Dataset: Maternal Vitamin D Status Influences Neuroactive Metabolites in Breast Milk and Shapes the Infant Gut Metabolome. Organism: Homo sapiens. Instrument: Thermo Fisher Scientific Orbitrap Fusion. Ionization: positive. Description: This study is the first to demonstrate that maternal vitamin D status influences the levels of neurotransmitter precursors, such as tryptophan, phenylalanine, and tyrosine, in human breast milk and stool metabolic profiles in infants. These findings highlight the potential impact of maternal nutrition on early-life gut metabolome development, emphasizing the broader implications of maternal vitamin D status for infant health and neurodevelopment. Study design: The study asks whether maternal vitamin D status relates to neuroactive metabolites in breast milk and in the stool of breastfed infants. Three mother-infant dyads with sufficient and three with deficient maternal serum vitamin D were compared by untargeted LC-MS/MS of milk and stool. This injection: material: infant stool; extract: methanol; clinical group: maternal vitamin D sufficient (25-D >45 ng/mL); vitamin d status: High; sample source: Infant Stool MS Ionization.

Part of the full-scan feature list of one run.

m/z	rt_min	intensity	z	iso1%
139.018	35.00	2.6e5	1	4
112.018	35.01	9.2e5	-	-
165.991	35.01	4.3e5	1	6
115.964	35.01	3.6e5	1	2
111.020	35.02	2.4e6	1	0
100.510	35.02	3.2e5	-	-
156.991	35.03	4.5e5	1	4
184.002	35.03	1.9e5	-	-
223.988	35.08	2.0e5	-	-
111.020	35.09	1.8e6	-	-
144.982	35.14	3.3e5	1	5
158.961	35.14	1.9e5	-	-
543.983	35.16	1.8e5	-	-
111.020	35.23	8.6e5	-	-
113.964	35.28	5.3e5	-	-
128.951	35.29	2.2e5	-	-
115.964	35.34	1.9e5	-	-
113.964	35.41	9.3e5	-	-
113.964	35.50	1.2e6	-	-
110.020	35.56	2.7e5	-	-
113.964	35.57	1.3e6	-	-
115.964	35.57	1.6e5	-	-
158.961	35.59	2.1e6	-	-
182.985	35.60	3.5e5	-	-
182.985	35.63	3.7e5	-	-
156.991	35.63	1.8e5	-	-
113.964	35.64	1.4e6	-	-
113.964	35.65	1.5e6	-	-
141.959	35.69	2.5e5	-	-
156.991	35.69	1.7e5	-	-
115.964	35.69	1.6e5	-	-
128.951	35.72	6.6e5	1	2
156.991	35.74	1.6e5	-	-
128.951	35.75	6.8e5	-	-
115.964	35.75	1.5e5	-	-
154.990	35.77	1.3e6	1	4
111.020	35.78	3.6e5	-	-
113.964	35.79	1.4e6	-	-
156.991	35.81	1.6e5	-	-
113.964	35.82	1.6e6	-	-
128.951	35.82	7.4e5	-	-
113.964	35.90	1.6e6	-	-
113.964	35.92	1.5e6	-	-
128.951	35.92	7.5e5	-	-
156.991	35.93	1.5e5	-	-
141.959	35.96	2.9e5	-	-
158.961	35.96	2.7e6	-	-
137.987	35.97	3.6e5	1	5
176.972	35.97	3.0e5	-	-
199.988	35.97	2.4e5	-	-
154.990	36.00	1.2e6	1	3
113.964	36.07	1.5e6	-	-
128.951	36.07	7.7e5	-	-
184.961	36.07	1.7e5	-	-
156.966	36.09	1.6e5	-	-
169.977	36.12	8.8e5	-	-
111.985	36.12	1.6e5	1	4
113.964	36.15	1.4e6	-	-
186.956	36.18	2.9e6	-	-
199.988	36.18	2.2e5	-	-
146.961	36.18	1.9e5	1	3
113.964	36.24	1.3e6	-	-
114.972	36.29	1.5e5	-	-
113.964	36.31	1.3e6	-	-
128.951	36.31	7.5e5	-	-
113.964	36.56	1.2e6	-	-
129.055	36.64	1.5e5	-	-
129.055	36.72	1.5e5	-	-
113.964	36.75	1.0e6	-	-
172.956	36.76	2.6e5	1	5
129.055	36.85	1.5e5	-	-
113.964	36.91	9.9e5	-	-
128.951	36.92	4.8e5	-	-
113.964	36.93	1.0e6	-	-
201.976	37.00	1.8e5	-	-
129.055	37.00	1.5e5	-	-
199.975	37.03	1.7e5	1	5
113.964	37.16	9.9e5	-	-
113.964	37.21	9.9e5	-	-
113.964	37.30	9.6e5	-	-
113.964	37.47	9.2e5	-	-
113.964	37.60	8.9e5	-	-
113.964	37.87	8.7e5	-	-
113.964	37.90	7.8e5	-	-
113.964	38.07	7.8e5	-	-
113.964	38.29	8.0e5	-	-
113.964	38.44	7.7e5	-	-
113.964	38.59	7.3e5	-	-
113.964	38.62	7.7e5	-	-
186.956	38.76	6.1e5	-	-
186.956	38.90	6.0e5	-	-
186.956	38.94	5.5e5	-	-
113.964	38.99	7.6e5	-	-
113.964	39.07	7.3e5	-	-
186.956	39.07	5.3e5	-	-
186.956	39.11	5.2e5	-	-
113.964	39.17	6.7e5	-	-
113.964	39.33	6.4e5	-	-
